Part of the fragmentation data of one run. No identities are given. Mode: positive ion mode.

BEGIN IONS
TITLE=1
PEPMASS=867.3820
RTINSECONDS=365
200.1551 4
292.1044 4
393.3154 6
437.1925 21
438.1985 7
453.1690 100
453.2414 4
454.1705 34
455.1671 18
605.5493 5
END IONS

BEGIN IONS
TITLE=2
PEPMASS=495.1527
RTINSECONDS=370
95.0468 10
104.1060 13
118.0528 12
136.0037 14
203.0143 10
222.0317 13
251.0630 11
313.2592 10
437.1922 100
438.1945 50
END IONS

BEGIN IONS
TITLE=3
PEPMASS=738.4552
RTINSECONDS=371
184.0729 5
185.0697 4
185.8115 4
308.2943 4
437.1922 100
438.1969 37
439.1542 4
439.1958 5
635.0522 4
716.7155 4
END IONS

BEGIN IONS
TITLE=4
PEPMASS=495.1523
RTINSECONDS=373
121.0981 13
125.0033 12
135.0016 15
167.0727 15
184.0705 31
190.9130 13
261.8443 14
328.1461 14
437.1915 100
438.1964 48
END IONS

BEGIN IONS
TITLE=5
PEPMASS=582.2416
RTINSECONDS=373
166.1259 14
167.0444 14
185.0073 16
232.9382 15
281.1167 15
327.9049 14
395.1838 12
437.1938 100
438.1953 21
439.1973 17
END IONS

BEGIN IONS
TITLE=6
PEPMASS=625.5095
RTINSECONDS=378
184.0840 9
184.9724 8
223.0548 7
324.2519 100
325.2559 34
326.8335 7
432.8062 7
437.2076 13
527.8477 7
528.2817 7
END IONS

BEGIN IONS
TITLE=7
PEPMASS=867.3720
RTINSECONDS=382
134.9993 12
300.2702 10
341.2340 12
453.1250 11
453.1693 100
453.2139 10
454.1687 40
457.0688 10
512.2171 11
743.1533 12
END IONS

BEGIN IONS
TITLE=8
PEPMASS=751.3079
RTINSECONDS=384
136.0708 12
184.0697 30
337.1069 30
437.1933 100
438.2007 28
481.7799 12
495.1575 14
510.8144 15
524.7687 13
601.2393 12
END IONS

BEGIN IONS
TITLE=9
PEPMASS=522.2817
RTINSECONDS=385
86.0969 11
97.1023 10
152.0679 11
184.0721 100
185.0755 11
273.0333 10
337.2702 55
338.2787 13
350.2620 13
390.9825 10
END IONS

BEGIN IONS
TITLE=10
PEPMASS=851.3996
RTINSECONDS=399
119.0854 16
175.1333 12
184.0697 11
393.4436 9
437.1947 100
438.1976 37
439.2026 11
518.3160 14
648.2247 11
809.0120 10
END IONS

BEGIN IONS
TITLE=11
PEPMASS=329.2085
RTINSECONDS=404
86.0582 26
88.0718 59
96.0416 13
107.0863 13
116.0695 52
118.0835 41
208.9052 13
235.8692 14
252.2687 14
284.2943 100
END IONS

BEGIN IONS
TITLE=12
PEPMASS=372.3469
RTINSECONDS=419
89.0792 14
102.0892 12
129.0890 100
130.0938 13
153.0551 13
164.1183 13
270.2782 44
282.2881 13
327.2181 12
372.3474 20
END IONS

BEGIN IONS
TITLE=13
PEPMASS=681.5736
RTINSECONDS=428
243.2812 13
248.1985 13
267.0945 14
324.2473 21
352.2414 13
352.2822 100
353.2795 27
354.2936 12
472.8079 14
496.2776 12
END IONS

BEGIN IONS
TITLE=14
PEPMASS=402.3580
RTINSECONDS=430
60.0148 6
89.0248 6
161.1320 8
174.1297 7
214.1002 7
228.1274 8
283.2627 100
284.2650 21
345.2227 7
347.0497 7
END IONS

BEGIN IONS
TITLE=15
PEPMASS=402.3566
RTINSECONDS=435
77.0581 10
85.0293 9
203.1925 8
254.9361 8
272.2652 8
283.2618 100
283.3195 9
284.2698 19
296.2056 7
402.3602 14
END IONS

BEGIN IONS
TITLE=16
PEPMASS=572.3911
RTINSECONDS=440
121.0324 15
149.0225 79
150.0238 20
279.1580 20
294.2446 35
295.2448 17
301.1410 100
301.1853 17
302.1404 53
356.7069 13
END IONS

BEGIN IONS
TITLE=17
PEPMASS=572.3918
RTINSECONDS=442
89.0754 8
121.0622 13
149.0222 43
149.0576 8
205.0853 31
279.1560 8
294.2391 48
295.2416 10
301.1401 100
302.1462 17
END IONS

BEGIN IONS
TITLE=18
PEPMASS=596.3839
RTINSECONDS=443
130.0724 37
134.9972 30
254.8857 29
265.0066 28
279.2040 29
319.2263 42
398.9594 29
477.2536 33
478.2704 29
596.3842 100
END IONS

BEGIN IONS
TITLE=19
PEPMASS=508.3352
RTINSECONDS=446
127.0361 14
151.0109 8
155.0636 13
161.9457 9
171.0624 12
231.0824 8
276.9293 8
421.2186 10
431.2444 8
508.3317 100
END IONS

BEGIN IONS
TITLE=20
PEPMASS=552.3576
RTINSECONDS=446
109.1036 24
131.0719 16
184.0705 26
186.0853 16
252.9154 17
294.2420 16
321.2014 15
340.1887 17
419.1648 17
552.3633 100
END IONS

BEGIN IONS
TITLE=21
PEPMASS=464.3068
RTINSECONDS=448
111.0378 13
160.0036 13
171.0648 15
174.9913 11
243.1189 12
250.0939 13
337.1591 17
377.1944 20
393.2426 12
464.3075 100
END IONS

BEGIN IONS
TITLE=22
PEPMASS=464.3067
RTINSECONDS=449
127.0374 12
141.0574 13
171.0645 14
211.0427 11
223.8126 15
245.1236 11
275.1300 12
289.1800 13
319.3235 12
464.3065 100
END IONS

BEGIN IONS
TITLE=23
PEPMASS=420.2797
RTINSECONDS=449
133.0984 15
155.0661 16
183.9088 13
194.0962 14
204.1574 13
293.1404 34
327.6823 12
331.3232 13
377.1654 13
420.2810 100
END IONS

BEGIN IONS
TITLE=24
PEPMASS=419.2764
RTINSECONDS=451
127.0387 12
145.0494 9
161.0943 8
175.9553 7
187.0901 8
189.1295 8
267.1630 7
293.1345 8
349.2013 8
419.2771 100
END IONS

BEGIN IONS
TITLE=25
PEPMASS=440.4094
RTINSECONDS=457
102.0897 16
163.0176 16
282.7963 18
283.2632 74
300.2903 39
301.2775 17
301.3223 15
340.3219 100
341.3232 35
440.4110 40
END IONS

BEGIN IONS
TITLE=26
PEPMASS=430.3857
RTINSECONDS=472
95.0795 12
167.0392 12
171.1423 19
289.1422 11
311.2945 100
312.2909 33
357.2252 11
369.8843 12
371.2083 12
430.3849 11
END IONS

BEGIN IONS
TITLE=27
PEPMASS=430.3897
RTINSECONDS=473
98.9189 10
165.0898 10
171.1406 32
227.1077 13
288.9735 10
293.1381 10
311.2936 100
311.3360 11
312.2945 52
387.0894 10
END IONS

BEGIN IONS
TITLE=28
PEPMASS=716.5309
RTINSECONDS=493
86.0915 15
113.1077 14
124.9955 19
133.0831 21
147.1156 16
184.0729 100
185.0779 15
275.0377 15
306.2796 27
577.5018 21
END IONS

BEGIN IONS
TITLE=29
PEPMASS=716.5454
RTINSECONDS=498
133.1007 13
174.1141 17
184.0722 100
184.1003 35
190.0574 13
306.2772 42
307.2817 13
575.5020 17
594.1257 13
650.4336 13
END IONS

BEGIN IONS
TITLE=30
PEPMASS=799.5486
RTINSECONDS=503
184.0726 100
195.0019 11
247.2400 9
308.2999 8
461.2720 11
606.5430 9
661.6193 8
661.6547 10
752.5314 7
799.5446 8
END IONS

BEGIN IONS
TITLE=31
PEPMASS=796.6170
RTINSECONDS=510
109.0994 17
149.1333 14
184.0720 100
185.0783 14
195.0029 25
292.9170 15
339.2852 19
605.5518 41
794.6039 17
796.6122 18
END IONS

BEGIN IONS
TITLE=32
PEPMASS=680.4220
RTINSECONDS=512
184.0720 17
185.0751 5
268.1245 3
325.1957 4
538.5196 3
601.1957 3
677.9109 3
678.4048 3
678.5736 3
680.4220 100
END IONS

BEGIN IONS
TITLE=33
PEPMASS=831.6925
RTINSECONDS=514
97.1023 12
102.0613 11
184.0730 100
304.2981 10
423.2889 10
476.3109 10
569.2386 10
687.6260 13
690.6369 10
831.6858 18
END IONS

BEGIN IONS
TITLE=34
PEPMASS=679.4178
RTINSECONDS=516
148.0550 7
150.1035 8
184.0713 100
185.0733 19
193.1114 7
323.1826 9
435.1942 6
495.2753 7
607.4119 6
679.4191 38
END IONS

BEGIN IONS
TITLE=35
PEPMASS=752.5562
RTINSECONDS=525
93.0666 19
123.1167 19
184.0733 100
361.2711 34
363.2807 25
389.2993 19
392.2962 33
579.5266 23
609.5275 21
614.5673 19
END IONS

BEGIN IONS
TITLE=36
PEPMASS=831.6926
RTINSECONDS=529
109.0952 8
147.0119 8
181.0622 8
184.0729 100
185.0797 8
186.0798 8
283.9962 7
532.1494 8
575.5026 11
735.6407 8
END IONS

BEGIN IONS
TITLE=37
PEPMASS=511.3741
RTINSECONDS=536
147.1132 28
149.0557 30
174.1274 61
202.1233 58
220.1346 56
221.1157 46
248.1298 100
249.1323 58
266.1364 67
267.1367 33
END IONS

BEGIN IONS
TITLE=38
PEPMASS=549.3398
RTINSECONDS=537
95.0778 19
161.0622 20
207.0648 31
258.1450 19
301.2531 20
377.1938 31
437.2146 21
489.3234 63
490.3208 49
549.3414 100
END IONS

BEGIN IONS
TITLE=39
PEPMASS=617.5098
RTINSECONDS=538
125.0901 8
149.1333 13
232.0655 8
250.1763 13
264.2659 8
305.1748 15
560.3577 12
579.5160 9
615.5771 16
617.5096 100
END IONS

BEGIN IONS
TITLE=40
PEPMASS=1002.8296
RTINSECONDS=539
220.1649 28
221.1750 69
222.1820 26
236.1620 79
249.1656 24
250.1758 100
266.1735 55
362.3004 33
408.3091 42
617.5059 50
END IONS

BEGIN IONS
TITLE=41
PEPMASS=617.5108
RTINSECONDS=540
108.0388 16
130.0655 15
206.1160 15
250.1440 15
256.2519 14
277.1514 13
439.3856 13
455.3326 13
615.5797 16
617.5142 100
END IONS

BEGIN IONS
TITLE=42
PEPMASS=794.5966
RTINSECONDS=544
184.0719 100
195.0004 22
207.9983 22
339.2910 24
341.3094 20
604.5417 17
605.5543 33
606.5487 36
607.5545 17
794.5885 22
END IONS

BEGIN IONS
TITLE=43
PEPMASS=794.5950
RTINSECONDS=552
159.1148 10
184.0721 100
195.0018 14
267.2620 9
339.2891 11
592.3731 10
603.5300 9
605.5501 44
606.5609 45
794.6044 16
END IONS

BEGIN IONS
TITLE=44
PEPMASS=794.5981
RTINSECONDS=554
184.0728 100
184.1020 23
194.9987 22
198.0712 15
205.0874 17
341.3079 29
603.5278 16
605.5502 77
606.5530 26
607.5551 22
END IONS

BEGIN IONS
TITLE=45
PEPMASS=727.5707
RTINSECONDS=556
119.0845 28
184.0718 100
339.2927 37
361.2787 31
362.2799 23
364.2803 22
544.5104 28
668.5067 24
685.4285 37
687.4437 26
END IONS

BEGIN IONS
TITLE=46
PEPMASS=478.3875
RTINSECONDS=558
156.0876 9
201.1154 8
250.1945 10
362.8157 8
401.2138 8
403.2152 9
422.3391 10
461.3664 8
470.9558 8
478.3853 100
END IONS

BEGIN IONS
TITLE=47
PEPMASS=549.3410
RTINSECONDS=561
180.0713 23
185.0826 47
186.0690 27
197.0762 25
222.2214 33
226.0793 29
314.2376 40
437.2105 41
489.3260 27
549.3388 100
END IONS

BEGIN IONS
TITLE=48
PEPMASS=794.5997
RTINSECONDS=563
97.1005 13
184.0729 100
195.0065 16
339.2837 18
341.3096 18
587.5400 15
605.5463 34
606.5526 46
737.5475 15
791.5909 12
END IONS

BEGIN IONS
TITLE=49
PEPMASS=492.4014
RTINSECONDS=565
113.0548 14
184.0677 15
207.0847 14
293.1857 17
307.1051 15
321.2047 14
395.1999 22
474.3956 19
490.3041 15
492.4013 100
END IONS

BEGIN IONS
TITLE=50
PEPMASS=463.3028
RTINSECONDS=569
95.0563 15
112.9998 21
123.0771 19
136.0824 17
181.0406 16
219.2205 18
226.2575 16
293.1481 20
351.1761 47
463.3024 100
END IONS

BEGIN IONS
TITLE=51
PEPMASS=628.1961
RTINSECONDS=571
223.0612 84
224.0651 20
266.1388 19
355.0699 100
356.0734 23
359.0250 20
371.0998 55
372.1000 45
373.0756 21
429.0913 30
END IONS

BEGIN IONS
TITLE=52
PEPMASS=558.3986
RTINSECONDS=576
133.0639 26
151.0731 62
176.0762 22
179.0689 100
181.1211 36
182.1219 21
197.0805 90
236.1272 52
239.0902 32
448.2669 58
END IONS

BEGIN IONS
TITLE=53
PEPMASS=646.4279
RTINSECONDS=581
205.0834 17
223.0946 29
280.1509 14
474.2836 15
534.3000 18
586.4103 24
587.4130 16
643.5276 43
644.5297 29
646.4284 100
END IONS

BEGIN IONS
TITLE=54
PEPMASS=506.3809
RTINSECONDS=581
89.0567 8
102.0554 9
142.9785 9
177.1171 8
203.1473 8
254.2099 8
254.2467 100
255.2515 32
313.3232 9
506.3844 36
END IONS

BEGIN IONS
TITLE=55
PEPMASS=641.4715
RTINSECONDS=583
216.1408 44
235.1314 36
280.1544 73
281.1576 36
298.1638 80
339.2902 62
340.2935 32
477.3165 100
584.3876 34
603.5367 56
END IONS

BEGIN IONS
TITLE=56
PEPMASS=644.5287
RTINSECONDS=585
216.1369 64
234.1493 54
262.1400 48
280.1559 62
298.1628 83
477.3175 100
478.3166 53
586.3991 47
642.4369 47
644.5255 74
END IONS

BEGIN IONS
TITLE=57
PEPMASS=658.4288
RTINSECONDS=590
228.1350 9
256.1369 11
274.1431 14
292.1529 40
293.1585 15
486.2832 14
546.3008 12
598.4114 25
599.4086 20
658.4302 100
END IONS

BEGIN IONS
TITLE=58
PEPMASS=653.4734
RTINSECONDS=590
95.0817 17
228.1381 31
246.1519 24
260.1619 13
265.1425 14
274.1447 34
292.1548 100
293.1571 22
310.1633 45
352.1748 21
END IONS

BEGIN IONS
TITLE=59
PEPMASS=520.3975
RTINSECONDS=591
68.9689 10
191.9117 11
227.1558 9
254.2472 100
255.2504 24
268.2633 15
270.3109 10
321.2015 10
403.2192 10
520.3979 45
END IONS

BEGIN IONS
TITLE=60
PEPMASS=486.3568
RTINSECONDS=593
167.0674 18
178.1109 17
215.1296 24
242.2475 18
254.2536 26
262.1015 16
263.1093 20
374.2305 43
375.2277 25
486.3549 100
END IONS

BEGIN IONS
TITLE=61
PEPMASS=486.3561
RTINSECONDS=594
183.0985 6
254.2503 7
254.2823 11
262.1050 12
263.1044 9
272.2965 16
273.2958 7
374.2318 47
375.2357 20
486.3564 100
END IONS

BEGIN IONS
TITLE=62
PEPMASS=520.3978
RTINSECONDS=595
125.0237 5
149.0244 4
181.0706 4
223.1087 4
253.1530 3
254.2471 100
255.2517 21
268.2638 9
517.3965 4
520.3994 50
END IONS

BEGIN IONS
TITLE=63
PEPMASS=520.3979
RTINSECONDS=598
190.9023 2
254.2475 100
255.2519 21
256.2518 2
267.1557 4
282.2757 2
520.3958 48
END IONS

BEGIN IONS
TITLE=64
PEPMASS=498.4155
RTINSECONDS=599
244.2637 26
245.2658 12
254.0865 6
254.2472 100
255.2508 21
256.2572 9
272.2577 24
272.2938 7
273.2618 6
286.2094 6
END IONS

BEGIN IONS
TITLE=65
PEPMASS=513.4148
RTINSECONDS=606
86.1007 8
142.9377 24
144.9392 10
244.2624 13
254.2452 16
268.2645 11
269.2600 8
274.2800 10
310.1891 9
513.4120 100
END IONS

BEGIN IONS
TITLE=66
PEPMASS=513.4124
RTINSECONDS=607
101.0698 7
142.9372 6
161.1346 7
192.1788 6
206.1590 6
255.2479 8
268.2670 19
300.2210 9
345.0974 7
513.4144 100
END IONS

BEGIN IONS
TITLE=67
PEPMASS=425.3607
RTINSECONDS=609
185.1512 6
199.0938 6
255.2472 6
256.1824 7
367.2370 6
375.2996 7
379.1798 6
380.3963 7
382.3723 6
425.3588 100
END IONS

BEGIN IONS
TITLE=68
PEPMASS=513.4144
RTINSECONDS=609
113.0740 19
137.0608 19
142.9373 33
204.0781 21
233.1574 18
244.2625 23
255.2316 19
282.2826 27
295.1809 18
513.4112 100
END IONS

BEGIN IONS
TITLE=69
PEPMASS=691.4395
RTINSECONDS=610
184.0709 17
205.0864 16
251.0911 28
269.1030 17
307.1535 15
631.4264 21
632.4241 13
688.4824 19
689.4840 12
691.4391 100
END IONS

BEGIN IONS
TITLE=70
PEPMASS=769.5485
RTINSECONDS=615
101.0690 23
117.0915 14
184.0720 100
185.0725 22
279.2704 15
334.1648 29
337.2772 20
348.4030 15
350.1640 19
707.5175 14
END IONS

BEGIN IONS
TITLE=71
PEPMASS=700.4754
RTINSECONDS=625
184.0698 10
246.1520 15
256.1343 11
320.1501 32
321.1518 19
337.2689 12
339.2847 16
588.3495 14
640.4507 13
700.4766 100
END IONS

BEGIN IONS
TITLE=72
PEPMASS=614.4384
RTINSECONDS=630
81.0758 15
133.0869 15
239.0886 18
339.2757 20
390.1923 19
391.1957 14
486.7673 14
502.3126 31
503.3098 30
614.4394 100
END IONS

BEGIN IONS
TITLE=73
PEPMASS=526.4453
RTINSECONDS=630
107.9025 13
135.0803 17
184.8805 13
187.0410 15
217.0803 14
272.2911 14
282.2780 100
283.2825 30
300.2883 52
398.3876 14
END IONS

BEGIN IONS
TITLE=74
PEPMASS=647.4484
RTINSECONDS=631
111.0412 9
257.1027 9
405.2859 9
492.2260 9
535.3212 27
536.3353 13
537.3381 14
591.4923 14
644.6066 9
647.4484 100
END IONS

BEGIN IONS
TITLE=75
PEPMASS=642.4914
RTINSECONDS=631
153.0558 17
154.0653 16
181.0484 49
183.0634 16
207.0647 19
208.0989 16
235.0599 37
253.0701 100
254.0715 27
307.2659 16
END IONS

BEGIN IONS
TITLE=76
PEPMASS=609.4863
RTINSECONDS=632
121.0635 18
174.1260 22
177.1248 18
202.1213 20
204.1376 100
205.1406 15
248.1273 18
276.1238 80
277.1266 20
294.1372 15
END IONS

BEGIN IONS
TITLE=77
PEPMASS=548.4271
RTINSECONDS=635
101.0672 7
191.1740 4
254.2698 5
267.1552 6
282.2783 100
283.2791 18
284.2531 6
284.3354 5
322.1988 7
548.4269 43
END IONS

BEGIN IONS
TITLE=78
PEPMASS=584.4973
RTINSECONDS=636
121.0980 55
222.9476 46
282.2725 100
282.3111 46
299.3061 53
313.2662 59
324.9275 51
449.2276 46
569.7982 59
582.3558 58
END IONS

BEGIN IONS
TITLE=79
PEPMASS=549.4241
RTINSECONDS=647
89.0584 31
101.0696 55
121.0936 34
221.1258 46
226.2573 38
267.1549 50
282.2792 40
283.2751 59
322.1960 100
413.9464 37
END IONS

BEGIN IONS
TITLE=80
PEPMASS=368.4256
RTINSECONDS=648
133.1031 13
148.0866 17
184.1732 13
255.1303 14
266.1601 10
312.1566 9
324.3266 16
325.2043 8
325.3267 10
368.4218 100
END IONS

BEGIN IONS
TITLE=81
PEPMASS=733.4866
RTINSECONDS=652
151.0869 13
184.0709 59
186.0856 15
206.1387 13
615.4957 35
616.5073 17
618.5215 13
730.5071 13
731.5272 24
733.4825 100
END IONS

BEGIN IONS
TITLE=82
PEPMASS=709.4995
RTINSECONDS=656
184.0700 26
221.1651 12
235.1316 13
258.1158 12
505.3272 12
533.3481 12
641.5173 100
642.5196 28
643.5267 43
663.4623 18
END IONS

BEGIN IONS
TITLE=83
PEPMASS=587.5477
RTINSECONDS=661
109.1016 12
173.0796 13
221.1413 10
254.2547 10
283.1976 10
286.2466 9
426.3587 9
526.9808 12
552.5089 10
587.5471 100
END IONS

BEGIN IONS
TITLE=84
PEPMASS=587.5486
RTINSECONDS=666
142.1221 15
163.1219 13
208.8914 15
223.8933 14
286.2470 12
291.2292 13
324.3254 19
372.2522 14
527.4698 13
587.5510 100
END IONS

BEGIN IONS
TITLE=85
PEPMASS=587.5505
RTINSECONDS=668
127.1443 14
190.0605 11
191.0374 10
232.9725 12
263.9598 10
444.2801 9
519.9777 12
551.6224 9
584.9998 10
587.5522 100
END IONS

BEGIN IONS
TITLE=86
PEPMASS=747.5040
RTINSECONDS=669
184.0718 35
251.0928 38
252.0924 17
385.2744 17
635.3762 17
687.4768 32
709.3780 32
744.5342 30
745.5399 31
747.5020 100
END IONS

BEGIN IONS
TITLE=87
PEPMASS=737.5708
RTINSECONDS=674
184.0717 75
262.1431 29
269.1010 43
306.1364 37
306.2782 40
308.1500 100
309.1480 30
348.1441 34
433.2331 29
465.3560 27
END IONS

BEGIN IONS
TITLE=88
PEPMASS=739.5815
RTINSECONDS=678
251.0903 43
262.1469 16
269.0991 79
306.2790 29
308.1489 100
309.1490 23
475.3000 19
615.4897 19
616.4924 16
737.5385 17
END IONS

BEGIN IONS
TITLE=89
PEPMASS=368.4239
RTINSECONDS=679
134.0816 7
184.8912 7
185.1345 9
187.1469 6
257.2106 6
261.0923 6
271.0104 6
271.1610 6
324.3211 8
368.4229 100
END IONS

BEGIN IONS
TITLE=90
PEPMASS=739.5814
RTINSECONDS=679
129.8366 14
244.1283 15
251.0913 32
262.1418 16
269.1013 50
288.1238 17
290.1407 13
308.1493 100
550.4153 14
615.4914 31
END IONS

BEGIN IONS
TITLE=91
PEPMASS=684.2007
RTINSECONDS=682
225.0719 29
239.0938 31
355.0688 34
356.0701 31
359.0249 44
429.0899 85
430.0920 57
615.4940 100
616.4976 46
617.4991 25
END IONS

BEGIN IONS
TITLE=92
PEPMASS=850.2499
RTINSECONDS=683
297.0842 40
299.0640 36
355.0706 100
356.0699 32
357.0603 53
359.0248 43
360.0277 37
371.0999 87
372.0987 32
429.0865 70
END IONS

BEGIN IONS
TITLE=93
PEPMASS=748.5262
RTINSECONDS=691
274.1418 25
284.1285 18
302.1370 16
320.1497 100
338.1583 22
450.2902 15
689.5071 18
709.3782 25
710.3834 16
748.5190 32
END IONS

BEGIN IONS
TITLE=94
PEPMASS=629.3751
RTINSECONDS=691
87.0406 4
239.0928 4
350.3622 5
399.1829 6
495.2571 4
497.2684 10
514.2640 5
553.3359 6
609.3970 6
629.3734 100
END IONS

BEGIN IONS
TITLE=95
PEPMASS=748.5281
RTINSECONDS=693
184.0731 27
255.9318 11
261.8039 10
302.1379 17
320.1502 100
321.1463 15
338.1622 10
709.3859 15
745.5316 9
748.5342 19
END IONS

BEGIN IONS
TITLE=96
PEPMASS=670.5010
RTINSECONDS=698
193.1147 13
221.1387 15
236.9979 14
239.0865 13
249.9751 13
558.3849 34
629.3744 28
631.3873 14
668.7266 13
670.5010 100
END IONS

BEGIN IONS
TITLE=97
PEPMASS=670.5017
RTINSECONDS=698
118.0831 11
193.1225 11
205.1186 11
205.9850 11
292.2168 11
558.3727 24
629.3657 21
630.3705 15
631.3809 13
670.5012 100
END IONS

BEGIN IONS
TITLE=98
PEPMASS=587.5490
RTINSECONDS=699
104.0716 12
155.0760 16
172.9930 12
191.1771 13
199.1637 14
217.1684 15
255.2285 12
363.1756 13
584.4263 13
587.5493 100
END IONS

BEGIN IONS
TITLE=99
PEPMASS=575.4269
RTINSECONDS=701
101.0535 8
155.0582 9
182.0466 8
315.0667 8
351.1771 9
429.3052 9
463.3020 31
464.3061 8
564.9442 9
575.4251 100
END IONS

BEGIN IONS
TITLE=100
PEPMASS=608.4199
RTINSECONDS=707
87.0422 8
161.1043 9
162.9972 8
282.3151 10
299.3171 10
324.3907 7
373.2646 8
581.2490 7
605.5370 8
608.4188 100
END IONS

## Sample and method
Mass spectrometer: maXis
Study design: Sputum samples were collected from a single non-cystic fibrosis patient at several time points. The design is a longitudinal series with three injections per time point, plus blanks.
Method: maXis
Run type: blank
Title: Rapid Response non-CF1
MassIVE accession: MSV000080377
